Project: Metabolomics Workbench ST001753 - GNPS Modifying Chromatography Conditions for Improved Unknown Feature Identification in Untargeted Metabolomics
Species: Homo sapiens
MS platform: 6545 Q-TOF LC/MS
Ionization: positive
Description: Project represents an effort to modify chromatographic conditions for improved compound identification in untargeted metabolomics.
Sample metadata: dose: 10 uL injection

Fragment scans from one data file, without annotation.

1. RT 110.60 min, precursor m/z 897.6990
| m/z | rel. int. |
|---|---|
| 46.065 | 18 |
| 109.098 | 1 |
| 121.049 | 2 |
| 257.192 | 1 |
| 578.521 | 1 |
| 579.529 | 1 |
| 580.534 | 1 |
| 595.468 | 1 |
| 606.556 | 1 |
| 897.697 | 100 |

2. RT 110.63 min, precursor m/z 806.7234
| m/z | rel. int. |
|---|---|
| 46.064 | 10 |
| 146.980 | 8 |
| 184.073 | 100 |
| 264.181 | 8 |
| 361.201 | 15 |
| 473.766 | 8 |
| 507.361 | 9 |
| 519.440 | 11 |
| 575.509 | 12 |
| 806.722 | 92 |

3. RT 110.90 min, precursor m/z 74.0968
| m/z | rel. int. |
|---|---|
| 44.050 | 35 |
| 45.058 | 10 |
| 46.065 | 100 |
| 74.097 | 22 |

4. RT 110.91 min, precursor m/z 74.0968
| m/z | rel. int. |
|---|---|
| 44.050 | 29 |
| 45.057 | 9 |
| 46.066 | 100 |
| 74.097 | 27 |

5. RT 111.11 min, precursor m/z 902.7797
| m/z | rel. int. |
|---|---|
| 243.210 | 5 |
| 261.221 | 28 |
| 573.488 | 13 |
| 574.491 | 4 |
| 575.502 | 22 |
| 597.485 | 29 |
| 598.493 | 5 |
| 835.716 | 6 |
| 853.725 | 100 |
| 854.729 | 23 |

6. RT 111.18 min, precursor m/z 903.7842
| m/z | rel. int. |
|---|---|
| 261.221 | 14 |
| 262.223 | 8 |
| 574.490 | 11 |
| 575.502 | 10 |
| 576.506 | 13 |
| 597.486 | 5 |
| 598.488 | 21 |
| 836.718 | 7 |
| 854.729 | 100 |
| 855.731 | 12 |

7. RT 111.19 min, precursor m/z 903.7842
| m/z | rel. int. |
|---|---|
| 243.212 | 8 |
| 261.222 | 14 |
| 262.223 | 9 |
| 574.491 | 9 |
| 575.502 | 8 |
| 576.506 | 10 |
| 597.490 | 8 |
| 598.490 | 21 |
| 854.729 | 100 |
| 855.728 | 11 |

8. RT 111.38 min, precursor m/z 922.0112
| m/z | rel. int. |
|---|---|
| 46.066 | 20 |
| 121.051 | 2 |
| 605.552 | 1 |
| 623.490 | 1 |
| 922.008 | 100 |

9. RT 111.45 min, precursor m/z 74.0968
| m/z | rel. int. |
|---|---|
| 44.050 | 30 |
| 45.058 | 10 |
| 46.065 | 100 |
| 74.096 | 18 |

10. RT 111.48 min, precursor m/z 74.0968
| m/z | rel. int. |
|---|---|
| 44.050 | 24 |
| 45.058 | 4 |
| 46.065 | 100 |
| 74.097 | 18 |

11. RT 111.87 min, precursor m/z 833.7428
| m/z | rel. int. |
|---|---|
| 46.066 | 5 |
| 184.073 | 10 |
| 369.350 | 5 |
| 394.405 | 5 |
| 521.453 | 5 |
| 550.555 | 5 |
| 551.555 | 10 |
| 559.558 | 8 |
| 815.792 | 14 |
| 833.741 | 100 |

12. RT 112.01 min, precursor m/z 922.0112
| m/z | rel. int. |
|---|---|
| 46.066 | 31 |
| 47.069 | 1 |
| 67.029 | 1 |
| 121.050 | 12 |
| 605.546 | 1 |
| 922.009 | 100 |

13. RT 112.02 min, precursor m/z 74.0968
| m/z | rel. int. |
|---|---|
| 44.050 | 44 |
| 45.058 | 6 |
| 46.065 | 100 |
| 58.066 | 4 |
| 74.097 | 28 |

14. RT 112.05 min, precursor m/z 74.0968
| m/z | rel. int. |
|---|---|
| 44.050 | 36 |
| 45.058 | 8 |
| 46.065 | 100 |
| 74.097 | 30 |

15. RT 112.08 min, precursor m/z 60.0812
| m/z | rel. int. |
|---|---|
| 44.050 | 100 |
| 45.058 | 35 |
| 60.081 | 24 |

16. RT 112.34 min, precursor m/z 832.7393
| m/z | rel. int. |
|---|---|
| 184.073 | 10 |
| 236.235 | 13 |
| 364.354 | 7 |
| 521.460 | 7 |
| 535.463 | 5 |
| 548.535 | 4 |
| 558.560 | 5 |
| 601.519 | 5 |
| 814.797 | 25 |
| 832.734 | 100 |

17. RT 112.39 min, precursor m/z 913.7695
| m/z | rel. int. |
|---|---|
| 46.066 | 5 |
| 599.506 | 3 |
| 600.505 | 3 |
| 601.519 | 46 |
| 602.521 | 100 |
| 603.530 | 15 |
| 604.538 | 9 |
| 614.483 | 5 |
| 896.734 | 12 |
| 913.772 | 4 |

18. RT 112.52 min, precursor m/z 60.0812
| m/z | rel. int. |
|---|---|
| 43.018 | 3 |
| 44.050 | 100 |
| 45.058 | 17 |
| 60.081 | 18 |

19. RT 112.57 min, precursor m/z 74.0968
| m/z | rel. int. |
|---|---|
| 44.050 | 29 |
| 45.058 | 9 |
| 46.066 | 100 |
| 74.096 | 18 |

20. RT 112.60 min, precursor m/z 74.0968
| m/z | rel. int. |
|---|---|
| 44.050 | 36 |
| 45.057 | 4 |
| 46.065 | 100 |
| 74.096 | 14 |

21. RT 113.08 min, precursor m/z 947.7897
| m/z | rel. int. |
|---|---|
| 46.065 | 100 |
| 47.069 | 4 |
| 947.776 | 15 |

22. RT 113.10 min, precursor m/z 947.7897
| m/z | rel. int. |
|---|---|
| 46.066 | 100 |
| 47.068 | 5 |
| 947.783 | 15 |

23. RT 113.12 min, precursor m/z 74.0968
| m/z | rel. int. |
|---|---|
| 44.050 | 45 |
| 45.058 | 4 |
| 46.066 | 100 |
| 74.097 | 20 |

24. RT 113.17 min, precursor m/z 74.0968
| m/z | rel. int. |
|---|---|
| 44.050 | 27 |
| 45.058 | 8 |
| 46.066 | 100 |
| 74.096 | 19 |

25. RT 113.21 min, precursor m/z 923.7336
| m/z | rel. int. |
|---|---|
| 46.065 | 100 |
| 47.068 | 5 |
| 74.096 | 5 |

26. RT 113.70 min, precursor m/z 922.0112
| m/z | rel. int. |
|---|---|
| 46.066 | 100 |
| 922.009 | 35 |

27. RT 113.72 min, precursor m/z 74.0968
| m/z | rel. int. |
|---|---|
| 44.050 | 34 |
| 45.058 | 5 |
| 46.065 | 100 |
| 74.096 | 17 |

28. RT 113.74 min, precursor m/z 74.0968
| m/z | rel. int. |
|---|---|
| 44.050 | 30 |
| 45.057 | 6 |
| 46.065 | 100 |
| 74.096 | 22 |

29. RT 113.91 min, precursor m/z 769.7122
| m/z | rel. int. |
|---|---|
| 57.070 | 3 |
| 495.441 | 56 |
| 496.444 | 100 |
| 497.445 | 6 |
| 523.471 | 34 |
| 524.475 | 77 |
| 525.477 | 6 |
| 551.502 | 12 |
| 552.506 | 32 |
| 769.709 | 8 |

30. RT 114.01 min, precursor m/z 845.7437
| m/z | rel. int. |
|---|---|
| 546.458 | 10 |
| 547.471 | 49 |
| 548.475 | 100 |
| 573.487 | 9 |
| 574.490 | 25 |
| 599.503 | 17 |
| 600.506 | 48 |
| 602.521 | 8 |
| 828.713 | 24 |
| 845.741 | 42 |

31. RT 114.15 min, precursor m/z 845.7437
| m/z | rel. int. |
|---|---|
| 263.236 | 6 |
| 546.459 | 6 |
| 547.471 | 52 |
| 548.476 | 100 |
| 549.479 | 8 |
| 574.491 | 10 |
| 599.502 | 20 |
| 600.507 | 60 |
| 828.714 | 25 |
| 845.741 | 44 |

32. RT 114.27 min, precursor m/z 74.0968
| m/z | rel. int. |
|---|---|
| 44.050 | 25 |
| 45.058 | 6 |
| 46.066 | 100 |
| 74.096 | 21 |

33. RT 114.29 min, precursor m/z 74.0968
| m/z | rel. int. |
|---|---|
| 44.050 | 38 |
| 45.058 | 12 |
| 46.066 | 100 |
| 74.097 | 28 |

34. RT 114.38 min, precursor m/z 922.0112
| m/z | rel. int. |
|---|---|
| 46.066 | 65 |
| 922.009 | 100 |

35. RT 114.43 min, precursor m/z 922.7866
| m/z | rel. int. |
|---|---|
| 46.065 | 100 |
| 922.777 | 10 |

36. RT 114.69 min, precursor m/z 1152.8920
| m/z | rel. int. |
|---|---|
| 44.050 | 3 |
| 361.273 | 23 |
| 364.260 | 16 |
| 570.389 | 7 |
| 583.506 | 12 |
| 724.526 | 100 |
| 725.530 | 10 |
| 1152.888 | 70 |

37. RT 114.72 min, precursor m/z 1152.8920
| m/z | rel. int. |
|---|---|
| 142.026 | 4 |
| 361.273 | 22 |
| 364.261 | 18 |
| 484.282 | 4 |
| 570.390 | 5 |
| 583.506 | 9 |
| 724.525 | 100 |
| 725.528 | 12 |
| 1152.888 | 74 |

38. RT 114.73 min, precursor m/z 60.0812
| m/z | rel. int. |
|---|---|
| 42.034 | 4 |
| 44.027 | 4 |
| 44.050 | 100 |
| 45.057 | 27 |
| 60.081 | 17 |

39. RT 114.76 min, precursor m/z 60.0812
| m/z | rel. int. |
|---|---|
| 44.050 | 100 |
| 45.057 | 33 |
| 60.081 | 20 |

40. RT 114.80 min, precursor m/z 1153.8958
| m/z | rel. int. |
|---|---|
| 44.049 | 6 |
| 361.273 | 21 |
| 362.276 | 12 |
| 364.261 | 23 |
| 570.390 | 5 |
| 583.507 | 5 |
| 584.510 | 14 |
| 724.524 | 71 |
| 725.528 | 89 |
| 1153.893 | 100 |

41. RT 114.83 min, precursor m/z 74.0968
| m/z | rel. int. |
|---|---|
| 44.050 | 43 |
| 45.058 | 4 |
| 46.065 | 100 |
| 74.096 | 20 |

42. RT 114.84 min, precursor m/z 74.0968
| m/z | rel. int. |
|---|---|
| 44.050 | 32 |
| 45.058 | 6 |
| 46.065 | 100 |
| 74.096 | 17 |

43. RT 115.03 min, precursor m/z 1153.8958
| m/z | rel. int. |
|---|---|
| 361.274 | 22 |
| 362.277 | 8 |
| 364.262 | 21 |
| 365.265 | 7 |
| 570.389 | 8 |
| 583.506 | 10 |
| 584.508 | 11 |
| 724.526 | 64 |
| 725.531 | 75 |
| 1153.892 | 100 |

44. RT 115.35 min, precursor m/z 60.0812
| m/z | rel. int. |
|---|---|
| 43.018 | 4 |
| 44.050 | 100 |
| 45.058 | 43 |
| 60.081 | 16 |

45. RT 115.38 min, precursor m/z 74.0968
| m/z | rel. int. |
|---|---|
| 44.050 | 46 |
| 45.057 | 4 |
| 46.066 | 100 |
| 74.097 | 24 |

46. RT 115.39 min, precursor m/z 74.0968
| m/z | rel. int. |
|---|---|
| 44.050 | 27 |
| 45.058 | 5 |
| 46.065 | 100 |
| 74.096 | 19 |

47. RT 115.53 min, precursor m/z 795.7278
| m/z | rel. int. |
|---|---|
| 495.440 | 38 |
| 496.443 | 67 |
| 521.456 | 34 |
| 522.459 | 68 |
| 523.469 | 16 |
| 524.475 | 25 |
| 549.487 | 39 |
| 550.491 | 100 |
| 578.521 | 34 |
| 795.724 | 20 |

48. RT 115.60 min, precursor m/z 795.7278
| m/z | rel. int. |
|---|---|
| 495.441 | 37 |
| 496.444 | 73 |
| 521.456 | 38 |
| 522.460 | 72 |
| 523.470 | 17 |
| 524.474 | 26 |
| 549.487 | 37 |
| 550.491 | 100 |
| 578.522 | 39 |
| 795.725 | 21 |

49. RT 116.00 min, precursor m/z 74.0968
| m/z | rel. int. |
|---|---|
| 44.050 | 27 |
| 46.066 | 100 |
| 74.097 | 16 |

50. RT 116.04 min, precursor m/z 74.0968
| m/z | rel. int. |
|---|---|
| 44.050 | 37 |
| 46.065 | 100 |
| 74.097 | 12 |

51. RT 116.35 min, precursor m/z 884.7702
| m/z | rel. int. |
|---|---|
| 46.066 | 10 |
| 262.250 | 4 |
| 264.268 | 28 |
| 584.573 | 5 |
| 586.590 | 27 |
| 604.594 | 4 |
| 866.830 | 100 |
| 867.834 | 20 |
| 884.766 | 65 |

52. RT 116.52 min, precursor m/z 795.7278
| m/z | rel. int. |
|---|---|
| 494.426 | 26 |
| 495.440 | 37 |
| 496.443 | 73 |
| 521.456 | 45 |
| 522.459 | 100 |
| 523.469 | 22 |
| 524.474 | 36 |
| 550.489 | 41 |
| 578.521 | 43 |
| 795.724 | 23 |

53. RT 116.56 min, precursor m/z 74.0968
| m/z | rel. int. |
|---|---|
| 44.050 | 40 |
| 45.058 | 6 |
| 46.065 | 100 |
| 74.097 | 15 |

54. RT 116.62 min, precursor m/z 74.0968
| m/z | rel. int. |
|---|---|
| 44.050 | 33 |
| 45.058 | 3 |
| 46.065 | 100 |
| 74.097 | 12 |

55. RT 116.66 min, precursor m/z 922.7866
| m/z | rel. int. |
|---|---|
| 46.065 | 100 |
| 922.780 | 11 |

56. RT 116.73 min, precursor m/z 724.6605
| m/z | rel. int. |
|---|---|
| 46.065 | 100 |
| 273.258 | 3 |
| 369.351 | 92 |
| 370.354 | 17 |

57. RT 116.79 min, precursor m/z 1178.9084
| m/z | rel. int. |
|---|---|
| 361.272 | 27 |
| 390.277 | 16 |
| 484.281 | 4 |
| 570.388 | 6 |
| 609.521 | 12 |
| 750.541 | 100 |
| 751.544 | 15 |
| 1178.902 | 79 |

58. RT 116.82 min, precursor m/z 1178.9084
| m/z | rel. int. |
|---|---|
| 361.274 | 27 |
| 390.276 | 20 |
| 484.283 | 7 |
| 570.390 | 8 |
| 609.524 | 10 |
| 750.541 | 100 |
| 751.547 | 11 |
| 1178.904 | 76 |

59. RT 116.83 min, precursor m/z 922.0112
| m/z | rel. int. |
|---|---|
| 46.065 | 82 |
| 598.488 | 3 |
| 599.499 | 3 |
| 600.504 | 3 |
| 623.501 | 3 |
| 624.505 | 8 |
| 626.521 | 3 |
| 904.745 | 7 |
| 922.008 | 100 |

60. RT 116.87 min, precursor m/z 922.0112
| m/z | rel. int. |
|---|---|
| 46.065 | 100 |
| 600.505 | 4 |
| 623.503 | 4 |
| 624.505 | 8 |
| 626.521 | 4 |
| 904.747 | 6 |
| 922.008 | 95 |

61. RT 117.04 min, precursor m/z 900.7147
| m/z | rel. int. |
|---|---|
| 46.066 | 79 |
| 47.069 | 6 |
| 900.713 | 100 |

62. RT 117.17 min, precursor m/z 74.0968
| m/z | rel. int. |
|---|---|
| 44.050 | 41 |
| 45.058 | 4 |
| 46.066 | 100 |
| 74.096 | 22 |

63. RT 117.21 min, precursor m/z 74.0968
| m/z | rel. int. |
|---|---|
| 44.050 | 42 |
| 45.057 | 10 |
| 46.065 | 100 |
| 74.097 | 27 |

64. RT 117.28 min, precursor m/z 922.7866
| m/z | rel. int. |
|---|---|
| 46.066 | 100 |
| 922.778 | 13 |

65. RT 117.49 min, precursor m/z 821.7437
| m/z | rel. int. |
|---|---|
| 521.456 | 47 |
| 522.460 | 100 |
| 547.472 | 10 |
| 548.475 | 24 |
| 549.487 | 36 |
| 550.491 | 74 |
| 575.503 | 18 |
| 576.506 | 54 |
| 604.538 | 27 |
| 821.740 | 32 |

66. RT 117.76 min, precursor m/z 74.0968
| m/z | rel. int. |
|---|---|
| 44.050 | 31 |
| 46.066 | 100 |
| 74.096 | 18 |

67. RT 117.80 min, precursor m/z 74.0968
| m/z | rel. int. |
|---|---|
| 44.050 | 23 |
| 45.058 | 7 |
| 46.066 | 100 |
| 74.096 | 13 |

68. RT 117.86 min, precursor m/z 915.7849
| m/z | rel. int. |
|---|---|
| 62.060 | 3 |
| 601.520 | 4 |
| 602.521 | 4 |
| 603.534 | 50 |
| 604.537 | 100 |
| 605.540 | 8 |
| 615.497 | 6 |
| 616.504 | 7 |
| 898.753 | 11 |
| 915.778 | 6 |

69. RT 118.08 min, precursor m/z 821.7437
| m/z | rel. int. |
|---|---|
| 521.456 | 53 |
| 522.460 | 100 |
| 547.471 | 21 |
| 548.475 | 50 |
| 549.486 | 22 |
| 550.491 | 42 |
| 576.506 | 19 |
| 578.522 | 27 |
| 604.537 | 21 |
| 821.741 | 28 |

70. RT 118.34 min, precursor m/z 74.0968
| m/z | rel. int. |
|---|---|
| 44.050 | 34 |
| 45.058 | 4 |
| 46.065 | 100 |
| 74.096 | 24 |

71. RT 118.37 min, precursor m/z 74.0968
| m/z | rel. int. |
|---|---|
| 44.050 | 34 |
| 45.058 | 4 |
| 46.066 | 100 |
| 74.097 | 19 |

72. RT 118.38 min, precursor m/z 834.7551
| m/z | rel. int. |
|---|---|
| 40.961 | 6 |
| 109.066 | 7 |
| 184.073 | 43 |
| 314.272 | 7 |
| 370.351 | 8 |
| 537.480 | 11 |
| 539.488 | 8 |
| 547.477 | 10 |
| 575.500 | 8 |
| 834.751 | 100 |

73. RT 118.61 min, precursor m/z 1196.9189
| m/z | rel. int. |
|---|---|
| 341.304 | 3 |
| 429.370 | 3 |
| 570.388 | 11 |
| 627.533 | 49 |
| 628.536 | 8 |
| 768.551 | 95 |
| 769.554 | 12 |
| 1196.915 | 100 |

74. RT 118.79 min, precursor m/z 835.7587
| m/z | rel. int. |
|---|---|
| 46.066 | 38 |
| 59.050 | 3 |
| 184.072 | 21 |
| 337.271 | 4 |
| 523.477 | 4 |
| 548.472 | 4 |
| 549.441 | 6 |
| 576.507 | 3 |
| 817.431 | 4 |
| 835.754 | 100 |

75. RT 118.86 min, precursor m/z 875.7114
| m/z | rel. int. |
|---|---|
| 73.078 | 1 |
| 74.096 | 11 |
| 107.085 | 1 |
| 595.462 | 1 |
| 597.486 | 2 |
| 619.465 | 1 |
| 875.708 | 100 |

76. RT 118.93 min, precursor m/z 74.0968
| m/z | rel. int. |
|---|---|
| 44.050 | 43 |
| 45.057 | 3 |
| 46.066 | 100 |
| 74.096 | 16 |

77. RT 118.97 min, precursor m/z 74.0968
| m/z | rel. int. |
|---|---|
| 44.050 | 37 |
| 45.058 | 5 |
| 46.066 | 100 |
| 74.096 | 19 |

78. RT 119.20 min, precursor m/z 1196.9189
| m/z | rel. int. |
|---|---|
| 142.025 | 5 |
| 570.390 | 7 |
| 627.534 | 47 |
| 628.536 | 8 |
| 768.552 | 89 |
| 769.555 | 12 |
| 1196.913 | 100 |

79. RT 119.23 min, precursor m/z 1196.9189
| m/z | rel. int. |
|---|---|
| 341.303 | 7 |
| 570.390 | 6 |
| 627.534 | 58 |
| 628.534 | 7 |
| 768.552 | 100 |
| 769.554 | 12 |
| 1196.914 | 94 |

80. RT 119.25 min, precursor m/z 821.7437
| m/z | rel. int. |
|---|---|
| 520.443 | 17 |
| 522.458 | 14 |
| 523.472 | 60 |
| 524.475 | 100 |
| 547.472 | 37 |
| 548.476 | 78 |
| 575.504 | 25 |
| 576.505 | 62 |
| 604.537 | 18 |
| 821.741 | 44 |

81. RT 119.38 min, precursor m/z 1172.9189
| m/z | rel. int. |
|---|---|
| 570.390 | 6 |
| 571.399 | 3 |
| 603.535 | 65 |
| 604.537 | 8 |
| 744.552 | 89 |
| 745.557 | 12 |
| 1172.915 | 100 |

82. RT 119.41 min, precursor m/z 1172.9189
| m/z | rel. int. |
|---|---|
| 570.388 | 10 |
| 603.532 | 75 |
| 604.537 | 8 |
| 744.551 | 100 |
| 745.556 | 16 |
| 1172.914 | 90 |

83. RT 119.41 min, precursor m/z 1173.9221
| m/z | rel. int. |
|---|---|
| 142.025 | 3 |
| 165.092 | 8 |
| 570.394 | 6 |
| 571.391 | 7 |
| 603.535 | 24 |
| 604.537 | 37 |
| 744.554 | 47 |
| 745.555 | 67 |
| 746.553 | 5 |
| 1173.920 | 100 |

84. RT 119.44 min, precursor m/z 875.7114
| m/z | rel. int. |
|---|---|
| 46.066 | 17 |
| 47.069 | 1 |
| 74.096 | 6 |
| 95.084 | 1 |
| 204.182 | 1 |
| 576.512 | 1 |
| 595.476 | 1 |
| 599.494 | 1 |
| 619.476 | 1 |
| 875.708 | 100 |

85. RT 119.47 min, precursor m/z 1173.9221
| m/z | rel. int. |
|---|---|
| 95.085 | 3 |
| 570.388 | 4 |
| 571.396 | 6 |
| 603.533 | 25 |
| 604.537 | 39 |
| 605.535 | 2 |
| 744.551 | 32 |
| 745.555 | 65 |
| 746.559 | 5 |
| 1173.918 | 100 |

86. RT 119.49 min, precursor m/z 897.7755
| m/z | rel. int. |
|---|---|
| 263.237 | 4 |
| 599.504 | 42 |
| 600.507 | 100 |
| 601.510 | 8 |
| 602.521 | 3 |
| 880.747 | 31 |
| 881.747 | 4 |
| 897.773 | 49 |

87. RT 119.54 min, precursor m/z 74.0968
| m/z | rel. int. |
|---|---|
| 44.050 | 50 |
| 45.058 | 7 |
| 46.066 | 100 |
| 74.096 | 30 |

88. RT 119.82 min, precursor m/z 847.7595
| m/z | rel. int. |
|---|---|
| 46.066 | 27 |
| 547.471 | 36 |
| 548.474 | 69 |
| 549.481 | 7 |
| 550.488 | 4 |
| 575.503 | 48 |
| 576.506 | 100 |
| 577.508 | 9 |
| 830.728 | 4 |
| 847.755 | 23 |

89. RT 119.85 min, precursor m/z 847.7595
| m/z | rel. int. |
|---|---|
| 46.066 | 21 |
| 547.470 | 31 |
| 548.474 | 57 |
| 549.481 | 5 |
| 550.488 | 4 |
| 575.502 | 40 |
| 576.506 | 100 |
| 577.510 | 8 |
| 830.727 | 4 |
| 847.754 | 26 |

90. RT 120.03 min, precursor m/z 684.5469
| m/z | rel. int. |
|---|---|
| 147.115 | 13 |
| 149.132 | 10 |
| 161.133 | 11 |
| 250.153 | 11 |
| 315.195 | 41 |
| 317.212 | 20 |
| 367.338 | 9 |
| 369.351 | 100 |
| 370.354 | 11 |
| 684.543 | 24 |

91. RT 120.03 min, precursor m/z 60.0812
| m/z | rel. int. |
|---|---|
| 44.050 | 100 |
| 45.058 | 27 |
| 60.081 | 27 |

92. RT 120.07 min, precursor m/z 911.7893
| m/z | rel. int. |
|---|---|
| 46.064 | 3 |
| 59.059 | 4 |
| 60.056 | 3 |
| 262.254 | 5 |
| 263.255 | 4 |
| 613.612 | 3 |
| 893.844 | 27 |
| 894.724 | 11 |
| 894.856 | 5 |
| 911.785 | 100 |

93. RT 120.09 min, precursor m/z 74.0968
| m/z | rel. int. |
|---|---|
| 44.050 | 23 |
| 45.057 | 5 |
| 46.066 | 100 |
| 74.096 | 18 |

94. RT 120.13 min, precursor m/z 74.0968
| m/z | rel. int. |
|---|---|
| 44.050 | 23 |
| 45.057 | 5 |
| 46.066 | 100 |
| 74.097 | 20 |

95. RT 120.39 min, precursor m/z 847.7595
| m/z | rel. int. |
|---|---|
| 547.471 | 48 |
| 548.475 | 100 |
| 549.485 | 23 |
| 550.491 | 33 |
| 574.491 | 14 |
| 575.503 | 40 |
| 576.506 | 88 |
| 602.522 | 27 |
| 604.536 | 15 |
| 847.756 | 44 |

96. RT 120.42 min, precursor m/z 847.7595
| m/z | rel. int. |
|---|---|
| 547.471 | 47 |
| 548.475 | 100 |
| 549.485 | 27 |
| 550.491 | 41 |
| 574.490 | 15 |
| 575.501 | 34 |
| 576.506 | 81 |
| 602.521 | 28 |
| 604.537 | 15 |
| 847.756 | 47 |

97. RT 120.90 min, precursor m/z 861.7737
| m/z | rel. int. |
|---|---|
| 114.101 | 5 |
| 265.268 | 3 |
| 547.468 | 3 |
| 550.483 | 3 |
| 573.484 | 6 |
| 576.502 | 3 |
| 601.517 | 3 |
| 757.558 | 4 |
| 843.841 | 22 |
| 861.772 | 100 |

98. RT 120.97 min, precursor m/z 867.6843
| m/z | rel. int. |
|---|---|
| 117.090 | 1 |
| 156.134 | 1 |
| 317.245 | 1 |
| 580.516 | 1 |
| 623.443 | 1 |
| 867.682 | 100 |

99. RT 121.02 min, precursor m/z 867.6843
| m/z | rel. int. |
|---|---|
| 46.064 | 1 |
| 85.064 | 1 |
| 412.314 | 1 |
| 552.494 | 1 |
| 599.505 | 1 |
| 866.143 | 1 |
| 867.683 | 100 |

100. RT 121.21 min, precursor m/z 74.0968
| m/z | rel. int. |
|---|---|
| 44.050 | 29 |
| 45.057 | 5 |
| 46.065 | 100 |
| 74.096 | 24 |
